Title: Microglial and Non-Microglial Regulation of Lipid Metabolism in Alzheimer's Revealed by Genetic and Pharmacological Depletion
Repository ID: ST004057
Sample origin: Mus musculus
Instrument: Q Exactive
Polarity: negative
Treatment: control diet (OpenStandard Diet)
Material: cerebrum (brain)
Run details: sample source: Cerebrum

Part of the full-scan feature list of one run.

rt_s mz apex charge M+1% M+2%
164 808.546 1.1e4 - - -
164 695.907 9.9e3 - - -
164 645.910 8.9e3 - - -
164 777.561 7.1e3 - - -
164 567.443 7.0e3 - - -
164 702.946 6.9e3 - - -
164 880.509 6.7e3 - - -
164 622.975 6.6e3 - - -
166 918.924 4.2e3 - - -
167 807.931 1.1e4 - - -
167 888.556 9.9e3 - - -
169 609.453 1.1e4 - - -
169 784.546 7.8e3 - - -
169 862.606 7.2e3 - - -
170 572.959 1.3e4 - - -
170 730.951 1.3e4 - - -
170 743.940 1.3e4 - - -
170 917.924 1.2e4 - - -
170 566.951 1.2e4 - - -
170 902.951 1.2e4 - - -
170 656.940 1.1e4 - - -
170 890.636 1.1e4 - - -
170 685.444 1.1e4 - - -
170 936.839 1.1e4 - - -
170 701.439 1.0e4 - - -
170 693.943 9.9e3 - - -
170 690.963 9.6e3 - - -
170 608.451 9.3e3 - - -
170 865.499 9.2e3 - - -
170 749.478 9.1e3 - - -
170 828.896 9.1e3 - - -
170 919.835 9.0e3 - - -
170 859.523 9.0e3 - - -
170 724.964 8.7e3 - - -
170 834.428 8.6e3 - - -
170 606.962 8.6e3 - - -
170 905.617 7.7e3 - - -
170 871.948 7.6e3 - - -
170 691.526 7.5e3 - - -
170 651.442 1.3e4 - - -
170 922.918 1.2e4 - - -
170 896.979 1.2e4 - - -
170 645.910 1.1e4 - - -
170 674.967 1.1e4 - - -
170 706.937 1.0e4 - - -
170 726.959 1.0e4 - - -
170 918.946 1.0e4 - - -
170 796.985 8.3e3 - - -
170 908.940 7.1e3 - - -
170 901.425 6.9e3 - - -
171 820.510 1.2e4 - - -
171 780.515 1.1e4 - - -
171 620.863 1.0e4 - - -
171 622.956 9.9e3 - - -
171 592.456 8.9e3 - - -
171 558.979 7.9e3 - - -
171 816.572 7.2e3 - - -
171 861.942 7.2e3 - - -
171 701.510 7.1e3 - - -
171 723.949 7.1e3 - - -
171 801.433 1.3e4 - - -
171 842.948 1.2e4 - - -
171 604.965 1.2e4 - - -
171 811.895 1.1e4 - - -
171 728.902 1.1e4 - - -
171 824.958 9.9e3 - - -
171 994.880 9.4e3 - - -
171 673.951 8.9e3 - - -
171 954.839 8.9e3 - - -
171 820.560 8.8e3 - - -
171 861.891 8.8e3 - - -
171 756.419 8.7e3 - - -
171 972.913 8.6e3 - - -
171 603.249 7.5e3 - - -
171 989.927 7.5e3 - - -
171 626.967 7.3e3 - - -
171 606.980 7.3e3 - - -
171 721.940 6.7e3 - - -
172 651.946 1.3e4 - - -
172 778.899 1.3e4 - - -
172 761.898 1.3e4 - - -
172 678.906 1.3e4 - - -
172 597.426 1.3e4 - - -
172 842.425 1.3e4 - - -
172 842.526 1.2e4 1 58 -
172 628.909 1.2e4 - - -
172 824.518 1.2e4 - - -
172 866.922 1.2e4 - - -
172 623.954 1.2e4 - - -
172 704.958 1.2e4 - - -
172 916.918 1.1e4 - - -
172 793.937 1.1e4 - - -
172 776.558 1.1e4 - - -
172 975.415 1.1e4 - - -
172 974.827 1.1e4 - - -
172 573.958 1.0e4 - - -
172 581.965 1.0e4 - - -
172 818.434 1.0e4 - - -
172 878.494 1.0e4 - - -
172 817.577 1.0e4 - - -
172 586.862 1.0e4 - - -
172 624.445 1.0e4 - - -
172 984.937 1.0e4 - - -
172 820.947 9.7e3 - - -
172 942.805 9.5e3 - - -
172 624.970 9.0e3 - - -
172 634.334 8.8e3 - - -
172 880.942 8.8e3 - - -
172 889.934 8.3e3 - - -
172 874.934 8.2e3 - - -
172 714.371 8.1e3 - - -
172 727.544 7.9e3 - - -
172 890.949 7.8e3 - - -
172 789.941 7.6e3 - - -
172 727.372 7.6e3 - - -
172 608.976 7.4e3 - - -
172 836.924 7.2e3 - - -
172 756.379 6.6e3 - - -
172 784.503 6.1e3 - - -
174 557.946 6.4e3 - - -
174 905.930 5.7e3 - - -
174 740.382 4.5e3 - - -
175 655.949 7.3e3 - - -
175 858.943 3.9e3 - - -
175 887.923 3.8e3 - - -
175 996.972 1.2e4 - - -
175 550.947 1.0e4 - - -
175 572.959 8.3e3 - - -
175 651.442 8.3e3 - - -
175 776.957 7.9e3 - - -
175 852.953 7.8e3 - - -
175 652.949 7.6e3 - - -
175 907.924 7.0e3 - - -
175 868.560 7.0e3 - - -
175 961.936 6.4e3 - - -
175 641.445 6.3e3 - - -
175 874.934 6.0e3 - - -
176 712.438 4.4e3 - - -
176 749.850 3.8e3 - - -
177 842.545 5.0e3 - - -
177 798.482 4.0e3 - - -
177 555.955 3.4e3 - - -
177 767.562 3.4e3 - - -
177 805.938 3.3e3 - - -
178 584.978 4.9e3 - - -
180 754.573 4.4e3 - - -
180 847.642 3.9e3 - - -
181 820.510 1.1e4 - - -
181 677.447 9.5e3 - - -
181 780.515 8.8e3 - - -
181 824.958 8.4e3 - - -
181 666.342 6.0e3 - - -
181 714.370 5.9e3 - - -
181 673.479 5.9e3 - - -
181 824.519 1.2e4 - - -
181 882.526 1.1e4 - - -
181 832.509 1.1e4 - - -
181 651.442 9.8e3 - - -
181 794.566 7.8e3 - - -
181 884.425 7.5e3 - - -
181 724.448 7.5e3 - - -
181 816.573 7.3e3 - - -
181 575.954 6.2e3 - - -
181 765.307 5.8e3 - - -
181 558.963 5.2e3 - - -
181 682.475 5.1e3 - - -
181 756.380 5.0e3 - - -
181 849.638 4.8e3 - - -
182 818.525 4.8e3 - - -
182 918.925 4.5e3 - - -
182 971.920 4.4e3 - - -
183 721.860 6.2e3 - - -
183 826.954 5.0e3 - - -
183 556.315 3.8e3 - - -
184 887.924 4.5e3 - - -
185 626.966 8.7e3 - - -
185 777.510 7.7e3 - - -
185 805.518 6.6e3 - - -
185 681.959 6.4e3 - - -
185 676.963 6.3e3 - - -
185 874.954 6.1e3 - - -
185 756.380 5.5e3 - - -
185 871.928 4.6e3 - - -
185 716.961 3.5e3 - - -
186 811.895 1.2e4 - - -
186 628.909 1.0e4 - - -
186 595.913 9.2e3 - - -
186 701.943 9.1e3 1 65 -
186 851.429 9.1e3 - - -
186 972.913 8.8e3 - - -
186 622.956 8.5e3 - - -
186 919.835 7.7e3 - - -
186 826.533 7.4e3 - - -
186 796.985 7.2e3 - - -
186 706.937 6.7e3 - - -
186 685.444 6.3e3 - - -
187 750.963 5.2e3 - - -
187 784.503 4.3e3 - - -
187 772.414 6.6e3 - - -
187 743.540 5.7e3 - - -
187 691.525 5.4e3 - - -
187 817.577 4.5e3 - - -
187 712.438 4.3e3 - - -
187 582.983 4.2e3 - - -
188 754.572 4.2e3 - - -
189 802.939 6.1e3 - - -
190 632.979 4.7e3 - - -
192 935.942 8.1e3 - - -
192 598.430 7.8e3 - - -
192 784.546 7.7e3 - - -
192 803.517 7.6e3 - - -
192 793.937 7.1e3 - - -
192 961.935 6.7e3 - - -
192 723.515 6.6e3 - - -
192 880.942 6.5e3 - - -
192 724.964 6.5e3 - - -
192 584.979 6.1e3 - - -
192 695.475 6.1e3 - - -
192 765.307 6.1e3 - - -
192 777.561 5.9e3 - - -
192 666.965 5.4e3 - - -
192 851.429 1.0e4 - - -
192 796.985 7.2e3 - - -
192 606.962 6.5e3 - - -
192 852.953 5.9e3 - - -
192 682.475 4.7e3 - - -
192 767.562 4.5e3 - - -
192 740.960 4.1e3 - - -
192 666.342 3.9e3 - - -
193 591.400 9.4e3 - - -
193 871.947 8.2e3 - - -
193 705.453 6.5e3 - - -
193 874.923 6.5e3 - - -
193 593.284 5.5e3 - - -
193 849.844 6.1e3 - - -
194 861.891 8.5e3 - - -
194 911.888 7.8e3 - - -
194 743.940 7.4e3 - - -
194 741.930 7.1e3 - - -
194 993.421 6.3e3 - - -
194 780.514 5.8e3 - - -
194 884.425 5.6e3 - - -
194 721.861 5.4e3 - - -
194 652.950 5.3e3 - - -
194 639.297 5.2e3 - - -
194 802.939 5.2e3 - - -
195 894.887 6.0e3 - - -
195 824.958 5.5e3 - - -
195 905.930 4.9e3 - - -
196 626.967 4.4e3 - - -
197 681.959 4.2e3 - - -
197 580.279 3.9e3 - - -
198 640.967 4.8e3 - - -
198 727.373 3.9e3 - - -
199 821.537 3.1e3 - - -
200 852.953 7.8e3 - - -
200 818.933 4.5e3 - - -
201 635.448 1.3e4 - - -
201 578.912 9.3e3 - - -
201 907.924 8.8e3 - - -
201 601.446 6.7e3 - - -
201 776.957 6.6e3 - - -
201 754.955 5.6e3 - - -
201 827.940 5.6e3 - - -
201 804.952 1.3e4 - - -
201 745.483 1.3e4 - - -
201 804.515 1.2e4 - - -
201 832.547 1.2e4 - - -
201 678.906 1.2e4 - - -
201 791.938 1.1e4 - - -
201 825.545 9.1e3 - - -
201 748.473 9.1e3 - - -
201 910.429 8.5e3 - - -
201 659.440 8.4e3 - - -
201 880.942 8.3e3 - - -
201 651.443 8.2e3 - - -
201 622.956 8.0e3 - - -
201 989.928 7.6e3 - - -
201 807.931 7.3e3 - - -
201 740.959 7.1e3 - - -
201 714.371 7.1e3 - - -
201 843.531 7.0e3 - - -
201 700.966 6.8e3 - - -
201 654.961 6.2e3 - - -
202 824.519 1.4e4 - - -
202 756.419 1.2e4 - - -
202 874.920 9.8e3 - - -
202 756.380 8.4e3 - - -
202 806.529 7.6e3 - - -
202 919.835 7.5e3 - - -
202 784.432 6.8e3 - - -
202 570.946 6.7e3 - - -
204 841.532 7.5e3 - - -
204 833.550 8.4e3 - - -
204 607.960 6.8e3 - - -
204 666.342 5.8e3 - - -
204 580.279 5.8e3 - - -
204 802.939 5.5e3 - - -
205 711.365 9.9e3 - - -
205 593.285 7.1e3 - - -
205 784.504 6.7e3 - - -
205 556.965 6.7e3 - - -
205 673.951 5.7e3 - - -
205 702.945 5.5e3 - - -
205 778.899 1.3e4 - - -
205 550.947 1.2e4 - - -
205 828.896 1.0e4 - - -
205 861.891 9.4e3 - - -
205 890.950 8.9e3 - - -
205 866.922 8.3e3 - - -
205 975.415 7.7e3 - - -
205 766.958 7.3e3 - - -
205 952.929 7.1e3 - - -
205 692.957 6.9e3 - - -
205 611.283 6.2e3 - - -
206 659.440 1.3e4 - - -
206 684.956 9.7e3 - - -
206 609.453 9.3e3 - - -
206 639.297 9.0e3 - - -
206 793.937 8.7e3 - - -
207 826.534 1.1e4 - - -
207 884.426 1.1e4 - - -
207 754.403 7.1e3 - - -
207 654.961 6.1e3 - - -
207 766.514 5.3e3 - - -
208 685.444 9.9e3 - - -
208 936.917 9.2e3 - - -
208 633.939 6.9e3 - - -
208 632.980 5.5e3 - - -
208 996.972 1.1e4 - - -
208 850.521 1.0e4 - - -
208 834.429 8.1e3 - - -
208 705.453 7.0e3 - - -
208 691.525 6.8e3 - - -
208 796.559 6.7e3 - - -
208 652.950 6.1e3 - - -
208 836.924 5.8e3 - - -
208 724.448 5.6e3 - - -
209 772.415 9.8e3 - - -
209 889.934 7.6e3 - - -
209 765.308 7.2e3 - - -
209 874.955 6.8e3 - - -
209 888.848 5.9e3 - - -
209 554.968 6.5e3 - - -
209 910.429 6.0e3 - - -
210 774.938 1.1e4 - - -
211 738.959 1.3e4 - - -
211 730.951 1.2e4 - - -
211 842.527 1.2e4 - - -
211 718.463 1.2e4 - - -
211 591.400 1.2e4 - - -
211 820.511 1.2e4 - - -
211 572.959 1.2e4 - - -
211 656.941 1.2e4 - - -
211 966.915 1.2e4 - - -
211 892.945 1.1e4 - - -
211 742.955 1.1e4 - - -
211 811.526 1.0e4 - - -
211 944.884 1.0e4 - - -
211 628.909 1.0e4 - - -
211 608.451 9.9e3 - - -
211 862.977 9.6e3 - - -
211 706.937 8.8e3 - - -
211 808.547 8.7e3 - - -
211 780.514 8.4e3 - - -
211 796.985 7.4e3 - - -
211 634.334 7.4e3 - - -
211 703.472 7.3e3 - - -
211 849.844 7.3e3 - - -
211 723.515 6.6e3 - - -
211 904.947 1.2e4 - - -
211 711.902 1.1e4 - - -
211 741.931 1.1e4 - - -
211 984.937 1.0e4 - - -
211 622.956 9.3e3 - - -
211 901.541 8.8e3 - - -
211 556.965 7.4e3 - - -
211 587.969 6.5e3 - - -
212 754.956 5.8e3 - - -
213 940.925 1.3e4 - - -
213 818.434 1.2e4 - - -
213 748.473 1.1e4 - - -
213 574.974 1.1e4 - - -
213 993.421 1.1e4 - - -
213 742.421 1.0e4 - - -
213 952.929 9.6e3 - - -
213 969.943 9.0e3 - - -
213 573.958 8.7e3 - - -
213 961.885 8.3e3 - - -
213 700.525 8.2e3 - - -
213 863.655 7.3e3 - - -
213 820.560 6.6e3 - - -
213 848.635 6.3e3 - - -
213 570.947 6.3e3 - - -
214 683.936 1.3e4 - - -
214 592.964 1.2e4 - - -
214 832.509 1.1e4 - - -
214 586.862 9.9e3 - - -
214 874.934 9.2e3 - - -
214 724.964 9.0e3 - - -
